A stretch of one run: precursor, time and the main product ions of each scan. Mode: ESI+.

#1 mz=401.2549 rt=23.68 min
384.3143 100
383.3222 9
341.0826 17
319.2248 24
295.2187 39
279.2456 30
277.2153 8
249.1553 28
221.1491 27
165.1289 12
151.1087 6
111.0771 14
99.0803 4
93.0748 4
83.0525 16
55.0566 10

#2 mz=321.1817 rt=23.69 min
219.1432 6
190.9989 21
189.1661 3
180.9935 3
178.0805 13
150.0903 100
147.9027 7
132.0832 98
122.0930 20
117.0611 6
80.0487 8
79.0564 3
57.0721 6

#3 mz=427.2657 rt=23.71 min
355.2406 100
265.0214 5

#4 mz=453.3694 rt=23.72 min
435.3803 12
435.3632 42
435.3500 100
409.2694 18
363.2380 22
348.2801 22
142.1232 3
124.1120 3

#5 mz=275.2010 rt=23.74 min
202.0535 100
202.0423 19
201.0507 22
192.9297 57
156.8922 60
133.1067 6
116.9631 11
113.0194 22
109.1066 11
105.0753 16
89.9382 10
86.0955 5
78.0430 29
72.9401 21
56.9453 8
55.9328 8

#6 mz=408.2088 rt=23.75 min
367.1789 15
349.1681 8
349.1106 100
295.2030 10
244.0957 6
229.0625 3
211.0528 30
207.0068 12
149.0307 8
149.0187 8
128.9872 7

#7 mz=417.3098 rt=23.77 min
417.3048 100
367.0803 4
243.0980 15
191.0263 10
128.1067 29
67.0541 11

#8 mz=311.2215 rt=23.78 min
221.0844 100
185.1370 7
159.1186 26
137.0952 24
125.0986 29
97.0991 10
91.0539 35
81.0695 5
79.0581 32
69.0751 13
67.0557 9
57.0759 4
55.0592 19
55.0221 12

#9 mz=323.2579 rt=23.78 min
161.0989 100
133.0962 91
121.1040 43
79.0529 35
57.0780 89
56.9672 30
55.0587 29

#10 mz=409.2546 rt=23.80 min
409.2521 100
266.1232 4
225.0797 11

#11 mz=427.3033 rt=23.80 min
427.2988 100
355.2515 12
337.2310 29
227.0392 2
195.1001 4

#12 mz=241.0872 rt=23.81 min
209.0622 78
153.0729 4
153.0649 15
152.0607 100
151.0542 15
127.0497 7
105.0356 12
77.0432 3

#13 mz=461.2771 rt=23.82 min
461.2772 100
443.3369 10
443.3203 23
355.1710 3
348.2936 8
310.1299 1
216.0915 3
189.0585 3
187.0835 1
172.8586 1
140.9815 2
69.0752 1
67.0558 4

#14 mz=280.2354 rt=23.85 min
202.0496 27
201.0502 18
173.0494 5
150.0267 86
149.0225 100
127.0568 1
122.0314 9
121.0290 17
93.0326 4
66.0437 9
65.0407 4
57.0732 5
55.9360 1

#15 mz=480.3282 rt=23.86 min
462.3356 92
444.3111 100
444.2888 39
281.0453 41
279.2178 51
181.1237 16
166.0881 61
166.0806 49
149.0576 15
120.0805 13

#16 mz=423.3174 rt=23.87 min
423.3144 100
351.2110 16
280.2306 29
279.2336 22
244.2248 4
95.0873 8

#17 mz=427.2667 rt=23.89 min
427.2663 100
355.2404 36
337.2399 41
240.0482 1

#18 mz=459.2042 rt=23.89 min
387.1925 47
369.1728 53
351.1598 100
333.1465 44
241.0462 5

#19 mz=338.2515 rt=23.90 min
276.8505 12
171.1347 100
73.0302 3
60.0877 6
57.0728 22

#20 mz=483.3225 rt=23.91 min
465.3173 100
465.3020 50
163.0790 59

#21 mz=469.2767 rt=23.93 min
469.2727 100
409.2352 1
269.1410 2
245.1177 4

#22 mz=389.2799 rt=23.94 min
356.0786 15
356.0616 47
282.0522 20
281.0432 15
269.9690 9
267.9986 100
266.9970 51
266.0253 16
251.9796 19
251.9558 12
250.9635 8
249.9872 16
240.9684 8
223.0672 12
130.0553 8
129.0594 9
74.0482 15
73.0470 31

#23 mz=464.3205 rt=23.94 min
297.2373 49
279.2525 32
279.2339 100
279.2231 47
268.0143 5
149.1316 27
121.0652 10
105.0688 13
71.0942 8
71.0855 8

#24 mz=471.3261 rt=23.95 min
471.3193 100
453.3145 9
453.2302 9
411.2787 39
291.2637 3
160.9905 2
93.0714 3

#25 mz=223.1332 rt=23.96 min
209.0094 6
207.0306 99
191.0000 100
189.0203 6
178.9649 4
175.9747 5
164.9862 14
162.9687 9
160.9490 5
151.0212 3
149.0263 4
148.9496 3
133.0154 7
132.9246 4
119.0002 6
115.0084 3
75.0277 3
73.0474 6

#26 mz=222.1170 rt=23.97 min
148.1157 5
139.9354 9
130.9034 4
130.8934 6
120.0882 16
91.0526 7
87.0441 100
82.0675 3
67.0561 14

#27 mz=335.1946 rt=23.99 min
335.1976 35
289.1889 77
278.9749 25
261.2033 18
261.1212 18
243.0828 24
228.9217 34
176.1089 58
173.0711 20
164.1051 15
160.0770 14
156.8897 14
149.0960 19
149.0244 100
148.1115 14
137.0985 18
98.9780 23
95.0891 15

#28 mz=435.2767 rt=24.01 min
435.2805 27
389.1761 34
297.2556 22
297.2320 22
279.2408 44
279.2240 100
279.2119 22
223.1686 13
95.0883 4
95.0801 4
67.0592 7

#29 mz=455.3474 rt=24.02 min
437.2923 10
365.3466 7
365.3096 100
365.1376 9
348.2931 12
348.2756 20
231.1992 5
135.1136 4
81.0681 3
72.0828 3
70.0673 5

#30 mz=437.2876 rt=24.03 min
437.2819 63
419.1226 27
365.2053 26
347.2621 100
347.2396 19
191.1210 9
182.0974 9

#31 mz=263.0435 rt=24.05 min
217.0520 11
201.8928 10
171.0044 28
170.9961 19
156.8923 36
105.0392 46
98.9774 100
84.9627 20
72.9387 32
70.9592 24
56.9651 5
55.9403 22

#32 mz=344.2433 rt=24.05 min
327.0735 100
291.1894 41
251.0427 4
250.9957 13
233.0226 4
215.0172 4
174.9943 15
168.0589 21
157.0895 21
152.0631 14
98.9901 33
89.0631 8
77.0399 17
72.9367 5

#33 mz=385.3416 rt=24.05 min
367.3340 100
367.3160 49
350.3125 77
277.2075 20
266.0794 31
133.0474 7
131.0834 7
109.0647 3
95.0898 9
93.0735 3
81.0701 6
72.0823 13

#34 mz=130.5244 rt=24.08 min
128.0466 13
103.0512 49
85.0431 28
84.0462 100
77.0391 84
75.9453 13
72.9366 69
71.9560 10
71.9300 73
60.9900 36
57.9353 15
57.0626 6
56.9689 29
56.0516 65
55.9364 46
51.0333 6
51.0243 22
50.0196 31

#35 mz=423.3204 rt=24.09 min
423.3171 100
387.2767 7
363.2979 9
335.2050 13
333.2050 10
331.1838 3
280.2454 2
240.2240 3
217.0518 4
173.1249 2

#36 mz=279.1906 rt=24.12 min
201.0450 20
173.0475 3
171.0428 1
149.0226 100
121.0292 9
93.0348 3
80.0264 1
77.0413 1
65.0421 4
57.0733 2

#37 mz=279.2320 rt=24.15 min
201.0453 18
183.0356 2
173.0499 3
154.0808 1
149.0239 100
121.0274 11
95.0879 2
93.0344 4
77.0408 2
65.0406 4
57.0734 2

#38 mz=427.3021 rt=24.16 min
427.3038 100
367.1642 5
355.2486 19
349.1396 2
337.2290 1
297.0880 1
261.0517 1
249.1134 1
241.0474 2
182.0775 1
164.9967 1
161.0900 1
69.0488 1

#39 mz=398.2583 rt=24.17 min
398.2555 100
338.2437 30
338.2322 8
320.2500 16
72.0806 6

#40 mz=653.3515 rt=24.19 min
347.1049 100

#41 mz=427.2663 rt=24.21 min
355.2372 100
315.1097 2
72.0822 2

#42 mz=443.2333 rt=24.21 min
397.2289 30
397.2163 11
371.2168 33
371.2016 72
353.2052 21
335.1874 100
317.1794 4
253.1485 7
237.1214 11
237.0833 2
223.1059 8
157.0521 2
151.0418 7

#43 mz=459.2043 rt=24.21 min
413.2219 11
413.2018 57
395.1850 56
387.1845 100
387.1626 14
369.1654 37
351.1531 53
335.2138 6
335.1888 23
335.1595 6
317.1623 19
267.0771 9
239.0583 5

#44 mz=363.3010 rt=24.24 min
363.2975 100
346.2708 95
345.2889 9
292.2250 45
275.1988 28
257.1909 12
247.2027 15
175.1082 9
165.0889 6
164.0714 7
163.0743 23
151.0737 23
149.0927 7
135.0806 16
131.0839 8
123.0798 6
72.0821 12
69.0722 11

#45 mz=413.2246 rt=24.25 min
353.1876 96
335.1976 35
335.1874 53
335.1764 88
301.1467 78
301.1282 100
209.0853 37

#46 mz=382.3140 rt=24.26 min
382.3141 45
364.3039 100
347.2736 50
346.2829 5
293.2274 15
276.2003 5
276.1936 5
275.2018 9
258.1931 6
248.2157 8
164.0788 5
163.0680 9
151.0775 6
149.0963 6
136.0846 7
132.0893 9
124.0839 4
72.0832 3

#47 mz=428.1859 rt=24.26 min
356.2423 56
350.1694 42
279.0620 100
202.0863 43

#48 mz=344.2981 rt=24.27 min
327.0964 20
327.0755 12
241.2348 100
240.2341 12
240.2144 7
152.0567 4
101.0270 5

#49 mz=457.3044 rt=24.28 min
457.3103 100
276.9456 12
79.0529 2

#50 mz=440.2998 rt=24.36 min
440.3054 100
345.2689 18
345.2553 39
344.2594 18
307.1419 10
194.1145 8
185.1282 5
164.0724 3
67.0574 2

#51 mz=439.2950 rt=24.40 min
439.2918 100
344.2617 39
344.2481 6
255.1725 10
245.1807 7
182.9277 2
178.0857 8
175.1174 8
164.0743 2
119.0504 2
91.0566 3
67.0541 4

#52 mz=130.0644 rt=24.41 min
130.0622 100
103.0527 49
102.0469 7
88.9817 13
84.0433 79
77.0376 71
72.9439 4
72.9337 2
60.9891 9
56.9698 12
56.9390 9
56.0519 31
55.9335 5
55.0195 7
51.0258 41
50.0204 16

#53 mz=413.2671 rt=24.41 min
413.2698 100
335.1840 5
301.1443 13
301.1244 7
237.0714 4
189.0194 3

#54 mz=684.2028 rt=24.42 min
429.1042 45
429.0772 100
400.9946 53
355.0742 41
355.0515 38
341.0249 58
341.0068 58
340.9887 31
281.0608 6
281.0356 20
267.0002 35
221.0934 15
221.0846 5
207.0261 43
147.0671 24
73.0434 3

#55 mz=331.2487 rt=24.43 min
331.2479 49
313.0302 34
295.2215 100
277.2203 68
277.2104 58
267.0295 25
211.1307 23
179.1442 26
171.1011 20
155.1040 29
139.1137 27
121.1009 38
107.0891 28
98.9851 58
81.0727 31
69.0723 26
67.0575 22
55.0583 37

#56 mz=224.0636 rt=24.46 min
210.0128 13
208.0285 100
192.0002 92
190.9967 22
176.9787 18
165.9883 33
163.9668 9
161.9535 10
160.9503 8
134.0659 12
119.9960 18
118.9978 12
96.9372 4
83.9262 4
77.0376 2
74.0504 3
73.0504 5
51.9414 4

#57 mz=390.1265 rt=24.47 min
373.0983 17
357.0966 58
357.0755 95
357.0508 29
269.0026 100
252.9615 28
250.9890 7
207.0375 25
75.0483 4

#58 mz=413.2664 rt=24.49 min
301.1401 100
170.9998 10

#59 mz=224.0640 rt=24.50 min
210.0087 7
208.0336 83
192.0013 100
190.0231 5
189.9871 8
176.9674 11
165.9868 9
163.9695 4
161.9557 6
150.1268 1
149.0276 6
137.9731 1
134.0197 4
133.0099 5
96.9415 7
91.0586 3
74.0525 4
51.9442 3

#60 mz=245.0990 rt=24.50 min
245.1008 100
154.0759 4
154.0645 8
120.0796 59
103.0555 3
70.0691 12

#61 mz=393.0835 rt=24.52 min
311.1617 19
309.1386 19
151.0237 40
150.0341 100
149.0194 27
93.0441 42

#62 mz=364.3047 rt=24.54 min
364.3071 100
347.2939 5
347.2651 23
346.2892 7
346.2669 10
293.2408 5
293.2303 10
276.2095 16
244.8725 6
230.2121 26
202.1665 11
163.0770 10
152.0731 2
149.0997 2
105.0717 4
91.0586 2
86.0949 3
72.0787 3

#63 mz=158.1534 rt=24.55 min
143.0711 54
116.9745 100
89.0417 16
86.0595 10
84.0791 15
72.9872 67
70.9425 19
70.0670 21
63.0014 9
60.9904 39
57.9368 17
56.0537 4

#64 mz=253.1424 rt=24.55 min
207.1399 54
207.1237 11
180.8958 14
165.0894 100
148.9136 3
141.0569 3
109.0263 14
98.9848 3
77.0413 9
69.0411 2

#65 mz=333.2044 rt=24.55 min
151.0975 100
123.1126 23

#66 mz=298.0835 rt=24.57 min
282.0568 100
282.0445 15
266.0211 92
265.9976 10
249.9862 80
208.0350 7
205.0148 4
193.9829 4
191.9946 38
180.0010 8
177.9742 4
165.9860 8
165.0854 8
73.0493 21
68.0597 3
67.0557 13
55.0215 9

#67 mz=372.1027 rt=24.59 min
356.0669 48
355.1176 5
355.0817 8
282.0579 14
281.0579 13
268.0010 100
266.9944 30
251.9693 52
250.9690 33
249.9874 29
248.9839 7
223.9359 6
222.9335 8
207.0326 5
207.0175 10
111.0462 7
74.0529 12
73.0494 27

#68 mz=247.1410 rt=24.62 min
229.1299 16
156.9143 7
140.9817 100
124.0861 29
110.9756 17
109.0985 5
98.9752 8
84.9638 46
56.9666 8

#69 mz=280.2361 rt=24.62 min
202.0499 24
202.0377 10
201.0452 12
174.0620 3
166.9437 5
150.0253 81
149.0233 100
134.0241 2
122.0290 9
121.0272 12
94.0383 9
93.0338 6
77.0375 8
72.9378 2
65.0383 2
57.0731 4
56.9655 2

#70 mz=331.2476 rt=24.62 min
313.1786 33
313.0436 100
295.2881 8
277.2191 16
195.0408 26
161.1320 18
156.8931 6
139.1126 17
139.0585 11
113.0975 10
98.9851 35
98.9763 14
95.0869 5
93.0692 14
91.0484 18
80.9728 4
69.0751 23
67.0533 15

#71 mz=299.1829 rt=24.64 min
299.1817 100
283.0457 88
281.0602 19
267.0141 90
250.9924 46
249.9872 9
207.0203 23
192.9986 16
180.9937 4
95.0809 20
57.0717 2

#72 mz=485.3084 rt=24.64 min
485.3073 100
395.2744 39
212.9497 3

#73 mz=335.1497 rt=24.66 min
317.2217 100
168.0278 18
149.0174 26
135.0449 16

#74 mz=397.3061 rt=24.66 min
379.3045 100
361.2914 38
361.2788 11
337.2372 21
337.2169 16
257.1806 18
137.0498 10
70.0664 2
58.0665 7

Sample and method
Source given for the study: vinegar
MS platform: Agilent 5977B,  TripleTOF5600
Material: commercial vinegar
Title: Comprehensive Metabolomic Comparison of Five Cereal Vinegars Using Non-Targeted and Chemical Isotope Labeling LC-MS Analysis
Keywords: GC-MS, LC-MS
Repository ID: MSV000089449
